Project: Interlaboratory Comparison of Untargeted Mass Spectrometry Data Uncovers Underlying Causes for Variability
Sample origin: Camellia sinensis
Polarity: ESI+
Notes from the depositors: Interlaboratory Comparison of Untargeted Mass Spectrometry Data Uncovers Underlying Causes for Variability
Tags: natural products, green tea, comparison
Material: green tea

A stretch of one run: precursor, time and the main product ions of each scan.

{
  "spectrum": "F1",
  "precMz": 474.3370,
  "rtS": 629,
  "mz_values": [363.171],
  "intensity_values": [999]
}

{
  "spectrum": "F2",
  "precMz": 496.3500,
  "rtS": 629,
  "mz_values": [371.164, 439.360, 401.233, 71.086],
  "intensity_values": [999, 231, 217, 198]
}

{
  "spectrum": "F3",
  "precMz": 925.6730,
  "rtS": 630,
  "mz_values": [925.644, 925.735, 925.521, 925.565, 924.530],
  "intensity_values": [999, 30, 11, 8, 7]
}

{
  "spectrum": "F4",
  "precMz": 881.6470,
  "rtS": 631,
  "mz_values": [881.617, 881.709, 881.534],
  "intensity_values": [999, 27, 7]
}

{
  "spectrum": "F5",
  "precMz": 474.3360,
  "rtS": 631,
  "mz_values": [363.170, 419.236, 364.176, 307.114],
  "intensity_values": [999, 325, 293, 155]
}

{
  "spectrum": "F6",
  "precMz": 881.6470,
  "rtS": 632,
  "mz_values": [881.616, 881.705, 881.532],
  "intensity_values": [999, 30, 7]
}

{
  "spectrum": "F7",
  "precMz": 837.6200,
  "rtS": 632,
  "mz_values": [837.591, 837.680, 837.505],
  "intensity_values": [999, 26, 9]
}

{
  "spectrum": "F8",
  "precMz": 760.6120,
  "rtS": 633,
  "mz_values": [184.074, 185.077],
  "intensity_values": [999, 61]
}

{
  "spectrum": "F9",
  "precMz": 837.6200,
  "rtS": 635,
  "mz_values": [613.482],
  "intensity_values": [999]
}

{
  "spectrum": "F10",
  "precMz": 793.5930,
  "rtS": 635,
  "mz_values": [793.565, 793.650, 793.474],
  "intensity_values": [999, 28, 12]
}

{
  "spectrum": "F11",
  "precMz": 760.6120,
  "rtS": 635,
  "mz_values": [184.074, 185.077],
  "intensity_values": [999, 69]
}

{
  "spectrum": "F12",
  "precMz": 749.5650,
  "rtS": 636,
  "mz_values": [749.539, 749.623, 749.462],
  "intensity_values": [999, 29, 11]
}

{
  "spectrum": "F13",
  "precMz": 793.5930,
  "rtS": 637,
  "mz_values": [184.074, 778.537],
  "intensity_values": [999, 709]
}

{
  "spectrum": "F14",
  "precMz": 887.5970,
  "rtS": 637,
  "mz_values": [591.262, 609.270, 869.556, 870.559, 575.265, 592.265, 610.275, 608.261, 576.267, 871.563, 885.551, 593.269, 611.269],
  "intensity_values": [999, 765, 498, 365, 340, 336, 318, 202, 131, 95, 85, 84, 84]
}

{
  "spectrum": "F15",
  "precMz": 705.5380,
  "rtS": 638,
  "mz_values": [663.454, 607.393],
  "intensity_values": [999, 706]
}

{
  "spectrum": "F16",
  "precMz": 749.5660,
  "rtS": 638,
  "mz_values": [669.458, 709.611, 576.507],
  "intensity_values": [999, 643, 586]
}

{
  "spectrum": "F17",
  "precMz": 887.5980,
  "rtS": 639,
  "mz_values": [591.261, 609.269, 869.557, 592.263, 575.264, 610.272, 870.552, 608.263, 576.270, 870.586, 871.558, 611.274],
  "intensity_values": [999, 903, 515, 434, 402, 329, 281, 207, 158, 117, 115, 113]
}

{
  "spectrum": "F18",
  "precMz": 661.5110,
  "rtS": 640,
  "mz_values": [607.390, 551.329, 608.393, 552.332, 495.267],
  "intensity_values": [999, 607, 382, 206, 204]
}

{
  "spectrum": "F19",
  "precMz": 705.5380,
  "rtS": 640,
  "mz_values": [663.453, 607.393, 608.393, 551.331, 664.456, 552.333],
  "intensity_values": [999, 681, 416, 382, 380, 182]
}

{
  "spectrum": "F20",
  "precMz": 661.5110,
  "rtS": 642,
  "mz_values": [607.391, 551.328, 608.394, 495.266, 552.330, 609.398, 496.270, 575.271],
  "intensity_values": [999, 613, 339, 214, 188, 51, 48, 46]
}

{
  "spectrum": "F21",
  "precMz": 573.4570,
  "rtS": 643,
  "mz_values": [533.454],
  "intensity_values": [999]
}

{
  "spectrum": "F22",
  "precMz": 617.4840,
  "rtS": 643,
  "mz_values": [617.460, 617.566, 617.535, 617.334, 616.452],
  "intensity_values": [999, 17, 17, 13, 12]
}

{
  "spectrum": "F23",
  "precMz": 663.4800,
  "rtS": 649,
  "mz_values": [607.391, 551.328, 608.395, 552.332, 495.266, 609.398, 496.269, 553.335],
  "intensity_values": [999, 635, 425, 254, 215, 95, 73, 51]
}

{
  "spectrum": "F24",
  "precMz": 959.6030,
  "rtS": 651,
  "mz_values": [681.345],
  "intensity_values": [999]
}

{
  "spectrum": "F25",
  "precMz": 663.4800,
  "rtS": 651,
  "mz_values": [607.391, 551.328, 608.394, 552.332, 495.266, 609.399, 496.270, 553.336],
  "intensity_values": [999, 649, 451, 250, 202, 94, 73, 50]
}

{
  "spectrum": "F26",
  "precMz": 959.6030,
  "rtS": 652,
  "mz_values": [959.569, 959.719, 959.794, 958.727, 958.531, 958.669, 958.601],
  "intensity_values": [999, 33, 8, 8, 7, 6, 6]
}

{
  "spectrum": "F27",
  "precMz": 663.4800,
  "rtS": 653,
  "mz_values": [607.391, 551.329, 608.395, 552.333, 495.266, 609.396, 496.271, 553.334],
  "intensity_values": [999, 652, 456, 247, 226, 81, 70, 51]
}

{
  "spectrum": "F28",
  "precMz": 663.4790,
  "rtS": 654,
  "mz_values": [607.391, 551.329, 608.394, 552.331, 495.266, 609.395, 496.269, 553.337],
  "intensity_values": [999, 643, 433, 254, 204, 95, 73, 48]
}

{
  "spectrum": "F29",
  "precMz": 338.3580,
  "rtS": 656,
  "mz_values": [256.264, 257.267],
  "intensity_values": [999, 180]
}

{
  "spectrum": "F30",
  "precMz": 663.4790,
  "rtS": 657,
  "mz_values": [607.392, 551.329, 608.395, 552.333, 495.266, 609.398, 496.268, 553.334],
  "intensity_values": [999, 633, 448, 235, 201, 102, 65, 47]
}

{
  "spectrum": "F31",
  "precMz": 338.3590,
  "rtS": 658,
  "mz_values": [256.264, 257.267, 298.311],
  "intensity_values": [999, 177, 52]
}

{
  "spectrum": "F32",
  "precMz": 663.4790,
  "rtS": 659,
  "mz_values": [607.392, 551.329, 608.394, 552.332, 495.266, 609.397, 496.269, 553.335],
  "intensity_values": [999, 631, 428, 263, 201, 103, 64, 51]
}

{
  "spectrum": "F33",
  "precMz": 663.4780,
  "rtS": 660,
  "mz_values": [607.391, 551.328, 608.394, 552.331, 495.265, 609.397, 496.270, 553.334],
  "intensity_values": [999, 666, 446, 259, 196, 102, 56, 48]
}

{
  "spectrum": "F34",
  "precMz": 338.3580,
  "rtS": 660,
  "mz_values": [256.264, 257.267, 298.312],
  "intensity_values": [999, 190, 60]
}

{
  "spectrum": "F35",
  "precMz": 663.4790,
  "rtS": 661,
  "mz_values": [607.391, 551.328, 608.393, 552.332, 495.265, 609.397, 496.272, 553.335],
  "intensity_values": [999, 611, 428, 243, 205, 88, 60, 45]
}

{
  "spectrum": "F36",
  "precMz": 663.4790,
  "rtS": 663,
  "mz_values": [607.391, 551.328, 608.394, 552.331, 495.266, 609.395, 496.268, 553.331],
  "intensity_values": [999, 650, 414, 256, 187, 106, 69, 48]
}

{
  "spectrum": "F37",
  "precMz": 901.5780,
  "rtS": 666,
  "mz_values": [623.249, 624.252, 625.262, 883.537, 607.255, 605.238, 884.537, 885.545, 575.264, 886.557, 626.267, 873.553, 593.239, 606.240, 608.256, 661.303, 874.553, 622.238, 576.264, 887.558],
  "intensity_values": [999, 415, 365, 355, 249, 240, 238, 227, 138, 130, 110, 106, 102, 98, 81, 67, 57, 47, 47, 45]
}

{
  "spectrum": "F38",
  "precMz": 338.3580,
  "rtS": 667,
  "mz_values": [321.316, 303.305, 97.102, 83.086, 135.118, 256.264, 149.133, 111.117, 322.318, 95.086, 114.092, 109.101, 81.070, 128.108, 304.308, 121.102, 163.149, 69.070, 100.076, 123.118, 125.097, 125.134, 111.081, 142.124, 156.140, 177.164, 139.112, 137.133],
  "intensity_values": [999, 823, 536, 410, 350, 330, 309, 309, 287, 287, 273, 247, 228, 212, 203, 201, 187, 182, 175, 164, 163, 158, 149, 142, 140, 135, 135, 134]
}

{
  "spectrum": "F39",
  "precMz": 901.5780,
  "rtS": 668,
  "mz_values": [623.250, 624.253, 625.262, 883.536, 607.254, 884.540, 605.240, 885.550, 886.559, 575.265, 873.551, 626.266, 606.242, 593.231, 608.257, 661.302, 874.557, 606.286, 593.261, 594.248, 591.249],
  "intensity_values": [999, 410, 386, 368, 258, 251, 247, 200, 132, 130, 115, 103, 98, 84, 61, 57, 56, 54, 47, 43, 41]
}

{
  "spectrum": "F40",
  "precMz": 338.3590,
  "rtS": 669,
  "mz_values": [321.315, 303.305, 97.102, 83.086, 135.117, 111.117, 149.133, 95.086, 322.319, 114.092, 109.102, 128.108, 304.308, 121.102, 163.149, 123.117, 81.070, 69.070, 100.076, 142.123, 125.133, 125.097, 156.139, 111.081, 177.164, 85.102, 256.263, 139.112],
  "intensity_values": [999, 828, 495, 402, 343, 341, 300, 281, 274, 258, 230, 226, 219, 215, 199, 191, 187, 183, 160, 159, 145, 135, 135, 132, 128, 126, 122, 119]
}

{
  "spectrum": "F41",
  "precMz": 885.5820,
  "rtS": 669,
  "mz_values": [591.260, 609.270, 575.265, 607.254, 869.555, 608.261, 592.263, 870.563, 576.269, 610.275, 547.232],
  "intensity_values": [999, 914, 744, 577, 522, 323, 295, 293, 259, 256, 149]
}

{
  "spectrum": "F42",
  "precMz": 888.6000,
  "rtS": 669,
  "mz_values": [591.260, 609.268, 575.265, 870.560, 610.273, 592.263, 869.559, 576.265, 593.241, 871.556, 608.265, 611.247, 886.559, 576.287, 593.278, 429.088, 611.282, 612.250, 547.272, 594.244],
  "intensity_values": [999, 909, 669, 551, 544, 542, 509, 391, 306, 202, 197, 190, 148, 134, 126, 108, 100, 96, 89, 77]
}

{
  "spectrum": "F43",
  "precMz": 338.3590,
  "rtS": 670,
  "mz_values": [321.316, 303.305, 97.102, 83.086, 135.118, 111.117, 95.086, 149.133, 322.319, 109.102, 121.102, 304.308, 114.092, 128.108, 81.070, 163.148, 69.070, 123.117, 256.264, 142.124, 100.076, 125.097, 125.133, 139.112, 177.164, 111.081, 156.139, 71.085],
  "intensity_values": [999, 817, 486, 415, 340, 327, 283, 276, 243, 235, 227, 227, 224, 219, 203, 177, 168, 165, 161, 155, 152, 148, 142, 139, 135, 134, 116, 115]
}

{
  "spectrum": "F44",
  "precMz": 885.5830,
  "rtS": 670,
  "mz_values": [591.259, 609.269, 575.265, 607.254, 869.557, 608.258, 870.560, 610.272, 592.264, 576.265, 547.233],
  "intensity_values": [999, 988, 789, 645, 574, 382, 370, 357, 327, 234, 150]
}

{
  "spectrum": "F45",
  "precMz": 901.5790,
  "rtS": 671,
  "mz_values": [623.249, 624.253, 883.536, 625.262, 605.240, 884.541, 885.547, 607.254, 575.264, 886.557, 626.267, 873.550, 608.255, 606.242, 593.241, 606.287, 661.301, 874.556, 576.268],
  "intensity_values": [999, 403, 389, 372, 263, 253, 233, 224, 127, 121, 104, 91, 91, 86, 84, 79, 72, 68, 46]
}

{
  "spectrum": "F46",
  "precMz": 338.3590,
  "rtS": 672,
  "mz_values": [321.315, 303.305, 97.102, 83.086, 135.118, 256.263, 111.117, 95.086, 322.319, 149.133, 114.091, 109.102, 81.070, 304.309, 128.108, 121.102, 163.149, 69.070, 125.097, 123.118, 125.133, 100.077, 111.082, 139.112, 153.128, 142.124, 198.186, 170.155],
  "intensity_values": [999, 802, 490, 399, 359, 356, 308, 275, 258, 255, 249, 246, 235, 227, 211, 208, 201, 174, 168, 158, 150, 148, 128, 122, 121, 119, 117, 117]
}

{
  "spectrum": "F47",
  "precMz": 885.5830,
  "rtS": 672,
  "mz_values": [609.271, 591.259, 575.265, 607.254, 869.555, 608.260, 870.560, 592.264, 610.272, 576.269],
  "intensity_values": [999, 980, 799, 644, 630, 366, 357, 319, 275, 253]
}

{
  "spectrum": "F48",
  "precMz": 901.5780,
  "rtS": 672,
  "mz_values": [623.250, 883.535, 624.252, 625.261, 884.536, 605.240, 607.253, 885.548, 575.263, 886.557, 626.268, 593.239, 873.550, 606.239, 608.260, 874.557, 576.266, 606.283, 661.302, 622.233, 887.556],
  "intensity_values": [999, 429, 405, 360, 267, 243, 219, 217, 157, 153, 103, 98, 96, 85, 77, 60, 57, 53, 53, 43, 40]
}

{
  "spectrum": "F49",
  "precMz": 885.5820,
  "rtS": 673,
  "mz_values": [609.270, 591.260, 575.264, 607.254, 869.556, 870.559, 592.263, 608.259, 610.271, 576.269],
  "intensity_values": [999, 975, 735, 633, 546, 328, 319, 301, 255, 190]
}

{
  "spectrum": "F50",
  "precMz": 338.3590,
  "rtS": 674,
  "mz_values": [321.315, 303.305, 256.264, 97.102, 83.086, 111.117, 135.117, 114.092, 149.134, 109.102, 322.318, 95.086, 81.070, 121.102, 163.149, 128.107, 304.308, 123.118, 100.077, 69.071, 156.138, 125.133, 139.112, 111.082, 198.185, 142.123, 240.233, 85.102],
  "intensity_values": [999, 765, 622, 484, 389, 351, 337, 258, 258, 256, 248, 238, 232, 220, 211, 209, 179, 175, 172, 167, 152, 148, 136, 128, 126, 124, 123, 123]
}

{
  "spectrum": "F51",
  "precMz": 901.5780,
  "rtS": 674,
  "mz_values": [623.250, 624.253, 883.535, 625.265, 884.539, 607.255, 605.240, 885.549, 886.556, 575.267, 606.242, 593.242, 626.268, 873.547, 874.554, 608.258, 661.303, 606.288, 576.267, 887.563],
  "intensity_values": [999, 457, 395, 338, 238, 236, 217, 209, 137, 135, 112, 109, 98, 96, 91, 74, 73, 71, 52, 44]
}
